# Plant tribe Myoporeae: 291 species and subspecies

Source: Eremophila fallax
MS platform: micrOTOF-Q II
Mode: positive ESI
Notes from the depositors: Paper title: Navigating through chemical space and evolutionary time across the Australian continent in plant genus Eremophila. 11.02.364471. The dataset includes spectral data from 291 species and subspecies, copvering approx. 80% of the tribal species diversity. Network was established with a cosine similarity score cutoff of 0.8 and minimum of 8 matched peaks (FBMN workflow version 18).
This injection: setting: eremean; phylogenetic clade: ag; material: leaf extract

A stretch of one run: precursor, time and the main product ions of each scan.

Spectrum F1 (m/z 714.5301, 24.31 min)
peak	peak_mz	Relative intensity
1	245.232	9.3
2	250.247	10.6
3	262.252	47.6
4	263.265	14.0
5	272.262	6.4
6	504.481	16.7
7	505.511	6.2
8	516.471	54.5
9	516.565	18.6
10	517.481	24.9
11	518.511	8.8
12	534.482	100.0
13	535.492	47.0
14	536.492	10.5
15	590.548	6.0
16	696.544	75.5
17	697.550	33.7
18	698.544	8.7

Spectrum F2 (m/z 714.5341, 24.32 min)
peak	peak_mz	Relative intensity
1	262.253	29.4
2	263.254	9.2
3	272.266	6.8
4	280.268	7.1
5	504.475	7.2
6	516.472	51.4
7	517.482	16.8
8	517.550	12.9
9	518.497	10.1
10	519.481	4.9
11	534.482	100.0
12	534.637	5.5
13	535.489	39.5
14	536.495	8.5
15	696.550	58.4
16	696.751	4.8
17	697.551	26.4
18	698.568	5.7

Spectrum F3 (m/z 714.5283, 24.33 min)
peak	peak_mz	Relative intensity
1	233.224	6.0
2	245.224	6.3
3	262.253	56.8
4	263.254	10.0
5	272.260	6.4
6	280.267	10.1
7	281.269	6.1
8	504.470	17.1
9	505.484	7.6
10	516.477	62.6
11	517.488	34.5
12	518.495	19.0
13	534.488	100.0
14	535.491	47.8
15	536.492	5.6
16	696.548	75.8
17	697.546	33.4
18	698.543	13.3

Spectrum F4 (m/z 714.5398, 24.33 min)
peak	peak_mz	Relative intensity
1	233.238	4.7
2	262.256	27.0
3	263.253	8.7
4	272.256	9.0
5	441.413	4.4
6	488.526	4.6
7	504.481	13.6
8	505.484	4.8
9	505.530	8.6
10	516.479	51.1
11	517.475	22.6
12	518.501	16.1
13	534.483	100.0
14	535.499	33.9
15	536.485	6.2
16	696.532	73.1
17	697.541	35.4
18	698.538	9.7

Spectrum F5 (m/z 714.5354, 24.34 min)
peak	peak_mz	Relative intensity
1	245.225	5.4
2	262.252	47.9
3	263.241	7.3
4	272.262	7.3
5	280.266	7.3
6	504.474	7.8
7	505.518	5.7
8	516.477	59.0
9	517.481	22.5
10	518.500	9.9
11	534.486	100.0
12	535.490	45.9
13	536.494	7.6
14	696.536	73.2
15	696.751	7.3
16	697.545	26.6
17	697.642	18.9
18	698.567	13.2

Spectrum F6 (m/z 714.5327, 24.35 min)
peak	peak_mz	Relative intensity
1	245.258	10.1
2	262.252	73.2
3	263.250	10.8
4	280.258	9.5
5	314.262	6.8
6	504.466	18.9
7	505.474	8.1
8	516.475	66.5
9	517.486	29.3
10	518.498	11.2
11	519.507	7.5
12	534.487	100.0
13	534.614	15.6
14	535.490	34.2
15	536.495	8.4
16	576.635	6.1
17	696.532	68.4
18	697.542	45.5

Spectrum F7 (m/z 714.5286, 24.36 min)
peak	peak_mz	Relative intensity
1	262.261	37.4
2	263.246	10.7
3	280.254	5.6
4	312.266	5.2
5	504.463	9.0
6	505.481	4.8
7	516.474	47.5
8	517.494	18.2
9	517.664	7.1
10	518.486	11.7
11	519.606	5.6
12	534.484	100.0
13	535.494	39.0
14	536.499	7.3
15	696.548	55.2
16	696.845	4.9
17	697.552	32.1
18	697.647	9.2

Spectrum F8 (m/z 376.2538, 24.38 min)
peak	peak_mz	Relative intensity
1	125.076	5.9
2	209.144	5.5
3	218.132	6.9
4	292.209	10.4
5	293.188	11.7
6	302.188	20.9
7	376.257	100.0

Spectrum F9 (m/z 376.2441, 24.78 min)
peak	peak_mz	Relative intensity
1	209.139	48.6
2	257.237	47.6
3	292.209	52.4
4	293.192	100.0
5	302.181	75.3
6	303.221	55.3

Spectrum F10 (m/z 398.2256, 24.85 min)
peak	peak_mz	Relative intensity
1	73.040	55.1
2	109.105	100.0

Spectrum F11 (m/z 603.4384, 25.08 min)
peak	peak_mz	Relative intensity
1	249.215	35.2
2	499.420	100.0
3	500.402	35.2

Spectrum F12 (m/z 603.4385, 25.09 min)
peak	peak_mz	Relative intensity
1	117.107	41.7
2	119.079	35.8
3	499.408	100.0

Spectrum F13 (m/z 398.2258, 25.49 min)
peak	peak_mz	Relative intensity
1	398.239	100.0
2	398.403	3.5

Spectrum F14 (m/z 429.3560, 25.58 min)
peak	peak_mz	Relative intensity
1	72.099	4.3
2	85.101	10.5
3	123.118	4.6
4	149.093	8.7
5	163.114	15.6
6	165.092	100.0
7	166.097	11.4
8	177.094	13.7
9	189.126	5.0
10	191.103	13.3
11	205.126	18.7
12	216.094	4.5
13	219.136	4.7
14	233.155	5.0
15	275.207	5.6
16	289.206	4.6
17	315.272	4.5
18	345.260	5.2

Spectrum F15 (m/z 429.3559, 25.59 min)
peak	peak_mz	Relative intensity
1	71.085	12.6
2	81.070	5.2
3	83.088	5.0
4	85.099	5.6
5	149.098	9.1
6	151.071	3.9
7	163.111	10.2
8	164.112	4.0
9	165.093	100.0
10	166.093	6.5
11	177.089	4.2
12	191.104	18.6
13	192.127	5.4
14	205.122	9.0
15	219.142	4.2
16	221.189	4.0
17	233.151	5.5

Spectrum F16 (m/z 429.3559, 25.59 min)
peak	peak_mz	Relative intensity
1	69.069	5.5
2	71.086	10.5
3	85.101	8.2
4	109.103	8.7
5	137.130	7.0
6	149.099	17.6
7	163.114	12.0
8	164.019	6.1
9	165.091	100.0
10	166.092	12.8
11	175.113	7.0
12	177.093	17.1
13	191.111	11.2
14	205.123	14.2
15	219.136	5.4
16	229.168	5.8
17	261.246	5.8
18	275.194	7.7

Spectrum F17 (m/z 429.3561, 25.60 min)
peak	peak_mz	Relative intensity
1	71.084	7.8
2	81.069	11.0
3	85.100	8.7
4	149.103	7.0
5	163.112	17.1
6	165.093	100.0
7	166.093	6.7
8	176.127	7.4
9	177.090	7.8
10	177.123	8.3
11	177.159	6.3
12	179.105	8.6
13	189.149	8.7
14	191.107	10.9
15	205.123	17.8
16	219.147	9.6
17	233.151	6.0
18	289.220	6.7

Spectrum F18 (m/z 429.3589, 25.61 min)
peak	peak_mz	Relative intensity
1	57.033	6.0
2	71.086	23.4
3	72.093	5.3
4	95.086	9.2
5	149.096	8.6
6	163.110	14.2
7	165.090	100.0
8	166.096	11.3
9	177.092	23.3
10	191.109	18.3
11	201.122	5.1
12	201.197	5.1
13	205.121	12.2
14	215.146	13.5
15	219.135	9.5
16	247.168	5.0
17	317.244	6.0
18	429.364	23.1

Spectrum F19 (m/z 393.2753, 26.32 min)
peak	peak_mz	Relative intensity
1	292.202	3.6
2	376.260	100.0
3	377.267	26.4

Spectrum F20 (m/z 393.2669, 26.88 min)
peak	peak_mz	Relative intensity
1	376.259	100.0
2	376.367	4.7
3	377.265	26.5

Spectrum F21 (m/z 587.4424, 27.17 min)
peak	peak_mz	Relative intensity
1	499.408	100.0
2	500.425	50.0

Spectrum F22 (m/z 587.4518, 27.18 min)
peak	peak_mz	Relative intensity
1	275.215	60.0
2	499.401	100.0
3	499.525	97.6

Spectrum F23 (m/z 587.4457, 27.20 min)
peak	peak_mz	Relative intensity
1	331.217	60.9
2	499.424	100.0
